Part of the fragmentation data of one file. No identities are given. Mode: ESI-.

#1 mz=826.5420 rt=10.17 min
787.6783: 17
728.5612: 445
464.3203: 45
436.2845: 69
418.2751: 20
310.2821: 20
309.2804: 933
283.2668: 17
282.2507: 20
281.2490: 999
255.2330: 69
240.9974: 15
182.9133: 14
168.0406: 16
140.0122: 16
115.0848: 13
96.9698: 32
89.0241: 23
78.9590: 22

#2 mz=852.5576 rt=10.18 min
754.5801: 412
604.0256: 46
576.8165: 50
556.4980: 50
517.4418: 48
466.3297: 174
309.2811: 649
307.2641: 293
306.2512: 59
305.2499: 999
281.2486: 67
243.7417: 46
161.8480: 43
96.9696: 59
92.8716: 37

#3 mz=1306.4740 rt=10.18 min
1225.2485: 223
1184.2042: 211
623.0674: 176
431.1565: 195
336.8887: 280
318.8766: 999
301.6914: 157
300.8660: 337
216.9291: 273
142.0278: 179
95.8818: 133

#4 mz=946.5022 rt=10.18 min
848.5270: 319
728.5673: 632
335.2881: 60
309.2819: 543
306.1722: 60
281.2488: 999
198.9184: 98
118.8683: 49
115.9874: 54
96.9696: 467
78.9588: 77
72.9714: 45

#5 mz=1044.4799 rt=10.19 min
848.5204: 777
788.9183: 99
743.6127: 109
728.5618: 546
543.9341: 123
464.3135: 87
281.2484: 953
216.9291: 999
198.9182: 673
96.9697: 708
78.9588: 186

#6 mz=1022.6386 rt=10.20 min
728.5718: 68
631.6748: 58
324.0886: 54
213.2681: 55
194.9467: 197
176.9368: 175
101.1306: 54
101.1239: 55
96.9697: 999
87.9122: 42
78.9587: 292
75.9982: 43

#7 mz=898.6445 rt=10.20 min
717.2139: 24
543.6464: 20
505.7621: 26
498.3043: 20
384.3536: 20
267.1839: 19
255.2332: 21
134.0033: 19
96.9697: 999
78.9588: 297
77.9670: 15

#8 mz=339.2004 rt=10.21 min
339.2003: 999
209.9489: 19
64.9631: 18

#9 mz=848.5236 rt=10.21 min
728.5601: 184
650.7833: 28
309.2799: 51
293.1776: 28
281.2491: 999
96.9697: 30
89.0245: 25

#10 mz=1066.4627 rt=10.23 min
953.5280: 52
950.4678: 230
870.5996: 68
848.5236: 208
728.5558: 336
520.4348: 52
464.3164: 75
350.8172: 47
336.8872: 60
318.8773: 221
300.8662: 210
281.2491: 999
216.9286: 173
198.9184: 83
176.9366: 93
153.0928: 47
145.1160: 51
100.9055: 43
96.9697: 546
78.9587: 280

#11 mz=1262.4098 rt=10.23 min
1047.8335: 121
968.4891: 167
950.4752: 479
728.5640: 719
677.1549: 125
621.8808: 144
549.9473: 118
336.8886: 999
318.8774: 938
300.8668: 623
281.2488: 250
263.1032: 111
236.1460: 112
216.9284: 255
207.1581: 107
198.9173: 144
107.8925: 112
96.9694: 223

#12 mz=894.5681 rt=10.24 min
797.5924: 14
796.5914: 269
656.0871: 11
587.9191: 13
480.3133: 67
351.9239: 12
334.2841: 39
333.2805: 999
332.3238: 10
305.2485: 14
283.2645: 362
196.0371: 21
140.0117: 38
96.9696: 34
78.9588: 36

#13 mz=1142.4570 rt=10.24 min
939.6807: 78
848.5233: 488
806.5267: 81
774.1608: 86
728.5614: 378
413.3310: 80
332.8171: 65
314.9059: 285
293.0446: 75
281.2484: 468
240.0630: 74
229.1016: 73
216.9288: 999
198.9183: 351
96.9698: 280

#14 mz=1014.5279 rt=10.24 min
916.5540: 150
796.5870: 456
762.3634: 85
456.7960: 89
333.2798: 999
323.7221: 75
283.2633: 367
274.8134: 88
130.0984: 83
96.9698: 287

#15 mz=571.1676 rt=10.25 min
562.1523: 28
474.1932: 40
473.1908: 999
347.8316: 24
347.4044: 26
322.7132: 30
315.9901: 25
300.8658: 28
122.0389: 26
101.0727: 22
70.0198: 21

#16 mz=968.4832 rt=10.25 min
955.9508: 85
743.9741: 67
728.5653: 412
464.3139: 78
423.9076: 68
281.2489: 999
216.9281: 105
198.9191: 96
175.0304: 63
150.8781: 59
96.9698: 453
78.9586: 88
74.0775: 63

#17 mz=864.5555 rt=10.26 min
766.5768: 364
401.4457: 98
333.2806: 175
319.2657: 999
305.2512: 128
281.2490: 169
242.2538: 91

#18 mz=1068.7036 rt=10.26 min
495.4777: 42
453.3522: 42
281.2491: 45
96.9697: 999
85.8655: 40
78.9588: 466

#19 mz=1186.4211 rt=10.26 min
1070.4158: 285
728.5625: 323
574.9593: 206
431.6903: 219
390.8351: 217
300.8653: 269
281.2492: 999
246.0441: 201
216.9282: 850
198.9189: 296
194.1699: 190
120.1596: 152
110.0011: 160
99.0405: 164
96.9695: 193

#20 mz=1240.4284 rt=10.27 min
848.5173: 500
812.5187: 345
607.2123: 313
513.0004: 299
405.3701: 265
314.9056: 488
281.2489: 384
236.8981: 315
216.9288: 999
194.1463: 249
141.8814: 296
107.9863: 253

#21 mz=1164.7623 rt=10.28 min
1164.7627: 289
950.4746: 84
795.8754: 21
728.5629: 85
709.2211: 18
672.4685: 91
671.4689: 58
472.7536: 20
436.2531: 80
435.2505: 121
407.2187: 34
390.2126: 26
389.2093: 61
336.8873: 81
318.8769: 94
308.3309: 18
300.8661: 95
282.2516: 140
281.2487: 385
254.2200: 88
253.2173: 282
216.9276: 33
198.9191: 38
176.9370: 19
171.0065: 34
153.9994: 65
152.9959: 999
96.9694: 102

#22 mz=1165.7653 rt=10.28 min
1165.7566: 233
951.4806: 61
729.5707: 68
672.4789: 66
657.1204: 51
579.3089: 55
436.2552: 64
435.2505: 92
389.2080: 54
318.8773: 89
282.2518: 216
281.2493: 379
254.2205: 58
253.2176: 179
216.9265: 48
153.9998: 50
152.9960: 999
119.9139: 39

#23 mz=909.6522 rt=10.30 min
909.6503: 43
797.6584: 120
632.2016: 11
347.6655: 11
228.2440: 13
168.0437: 17
96.9697: 999
78.9588: 324

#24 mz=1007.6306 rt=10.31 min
909.6514: 175
797.6525: 153
509.7745: 23
248.9586: 19
194.9464: 34
176.9368: 80
168.0429: 32
96.9697: 999
86.9791: 16
78.9588: 330

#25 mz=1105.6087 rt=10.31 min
909.6484: 644
797.6520: 196
572.4501: 46
527.8426: 42
415.1940: 38
326.8721: 37
210.2089: 37
194.9466: 83
176.9351: 128
99.8779: 37
96.9697: 999
96.9127: 36
91.9460: 37
78.9588: 402

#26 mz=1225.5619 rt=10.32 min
897.2659: 46
797.6548: 47
709.3251: 43
654.8345: 41
314.9072: 128
216.9286: 999
198.9182: 668
194.9474: 54
105.9184: 36
96.9697: 355

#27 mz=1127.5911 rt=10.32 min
453.9729: 29
216.9286: 999
207.0866: 30
198.9182: 689
186.1596: 29
107.9035: 29
96.9697: 485
95.9327: 32
78.9588: 252

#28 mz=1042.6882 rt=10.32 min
349.8453: 47
224.0683: 41
96.9696: 999
78.9589: 382

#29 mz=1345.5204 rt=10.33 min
542.2496: 108
336.8885: 959
318.8768: 999
300.8668: 724
282.8566: 107
216.9289: 490
198.9177: 201
160.0504: 77
153.9303: 95
112.0756: 78
96.9699: 161

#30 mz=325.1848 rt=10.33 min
325.1846: 999
208.9540: 6
195.1355: 6
183.0126: 13
63.0251: 6

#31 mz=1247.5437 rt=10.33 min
1154.0009: 110
762.8812: 104
724.8839: 104
398.7544: 99
369.9868: 104
336.8871: 526
318.8775: 963
300.8664: 999
282.8544: 95
272.3311: 93
216.9287: 533
198.9183: 451
96.9695: 201

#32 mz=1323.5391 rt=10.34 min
1250.5048: 77
963.7587: 75
923.4722: 67
831.3333: 63
698.2446: 71
465.7608: 60
314.9055: 128
311.7963: 61
286.9792: 63
216.9286: 999
209.7967: 56
198.9177: 445
139.9462: 50
96.9697: 285

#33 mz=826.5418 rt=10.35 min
728.5625: 218
464.3120: 80
446.3073: 27
411.3470: 21
309.2796: 99
282.2513: 30
281.2488: 999
200.8350: 19
117.0264: 18
105.9867: 20

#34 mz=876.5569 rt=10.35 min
778.5815: 230
486.9803: 52
464.3151: 201
331.2650: 999
243.8029: 46
126.1393: 44

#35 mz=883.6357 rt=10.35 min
845.2650: 16
771.6489: 103
504.0311: 17
307.7149: 15
207.1074: 15
168.0434: 58
157.9353: 16
155.1789: 15
130.0847: 12
96.9697: 999
93.9091: 14
78.9588: 255

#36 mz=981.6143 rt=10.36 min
883.6292: 225
771.6437: 199
672.8555: 41
543.7018: 42
365.9768: 36
194.9467: 36
176.9358: 128
172.0121: 31
96.9698: 999
78.9589: 353

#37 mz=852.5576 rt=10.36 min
754.5797: 403
640.7264: 30
464.3172: 50
335.2957: 624
309.2797: 199
307.2648: 999
277.8700: 31

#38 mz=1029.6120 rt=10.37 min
871.0923: 178
713.8633: 174
603.2823: 178
335.2257: 150
317.1382: 156
216.9285: 629
215.1642: 142
198.9186: 999
164.9110: 159
145.9480: 141
142.0760: 145
96.9698: 992
78.9588: 323

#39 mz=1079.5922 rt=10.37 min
883.6375: 445
771.6387: 207
735.8241: 43
532.6644: 36
414.2143: 40
325.9905: 43
274.7353: 38
235.1302: 37
194.9463: 82
176.9361: 69
98.1311: 33
96.9697: 999
78.9588: 388

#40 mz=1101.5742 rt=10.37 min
494.8169: 63
471.2856: 69
440.1119: 63
216.9287: 999
198.9184: 886
144.9296: 49
135.9719: 51
96.9699: 429
78.9588: 364

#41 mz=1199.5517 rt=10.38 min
1107.9342: 53
734.5681: 53
705.5958: 53
314.9063: 76
216.9290: 999
198.9185: 708
122.9770: 42
96.9694: 478

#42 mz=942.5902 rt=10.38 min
844.6118: 145
757.5802: 595
622.5236: 75
493.3295: 110
475.3198: 323
468.1978: 92
431.4659: 88
375.2712: 83
339.3267: 999
281.2494: 351
262.1369: 84
182.0404: 85
152.9958: 449
78.9588: 179

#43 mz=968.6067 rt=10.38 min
783.5947: 291
576.8022: 227
501.3321: 215
442.8068: 179
405.3650: 169
396.3708: 215
365.3419: 999
302.1949: 159
189.0555: 154
152.9964: 318
96.9694: 210
90.8992: 191
78.9588: 201

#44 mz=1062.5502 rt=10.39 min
879.3893: 161
866.5912: 999
844.6093: 655
757.5755: 636
649.9456: 170
475.3208: 554
384.0108: 170
339.3260: 791
281.2494: 162
169.0698: 142
152.9961: 257
87.9061: 130
78.9590: 185

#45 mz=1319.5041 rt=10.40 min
1197.4313: 157
888.1562: 151
862.3492: 152
823.6565: 160
492.4905: 160
336.8876: 752
318.8768: 756
300.8682: 999
289.9303: 161
216.9278: 196
216.7565: 136
198.9189: 171
96.9698: 131

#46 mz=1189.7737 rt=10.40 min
1189.7781: 349
818.4738: 29
697.4816: 171
612.3224: 28
554.0428: 28
435.2527: 278
433.2314: 36
417.2404: 60
415.2257: 62
281.2487: 351
279.2339: 310
171.0069: 34
152.9960: 999
129.8951: 29
126.9881: 26
99.9713: 28

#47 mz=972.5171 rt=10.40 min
903.2667: 53
875.5557: 52
874.5421: 250
754.5706: 303
738.3864: 51
568.1724: 49
544.0613: 46
464.3166: 75
307.2651: 999
198.9179: 70
169.1114: 43
116.1546: 38
96.9698: 82
78.9587: 55

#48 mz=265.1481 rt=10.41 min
265.1482: 999
96.9601: 332

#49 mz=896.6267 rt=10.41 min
627.5969: 29
447.4947: 31
178.2120: 26
152.9956: 35
96.9697: 999
78.9588: 350
63.0128: 25

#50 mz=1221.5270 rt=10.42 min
1067.8721: 175
790.3087: 155
785.2609: 182
405.7613: 169
336.8868: 251
318.8777: 999
300.8667: 750
233.0440: 133
216.9287: 164
201.8397: 155
138.8501: 132
95.1039: 126

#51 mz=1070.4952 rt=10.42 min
874.5313: 574
754.5821: 284
307.2635: 999
216.9286: 474
203.1335: 129
198.9179: 231
116.0378: 138
102.1410: 132
96.9698: 260
93.9356: 112
82.1186: 108
78.9584: 139

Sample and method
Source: Homo sapiens
Instrument: Thermo Q Exactive Orbitrap
Extract: butanol-methanol (1:1)
Method: negative polarity, reversed-phase C18
Strain: LNCaP AI
Material: LNCaP AI cells
Sample: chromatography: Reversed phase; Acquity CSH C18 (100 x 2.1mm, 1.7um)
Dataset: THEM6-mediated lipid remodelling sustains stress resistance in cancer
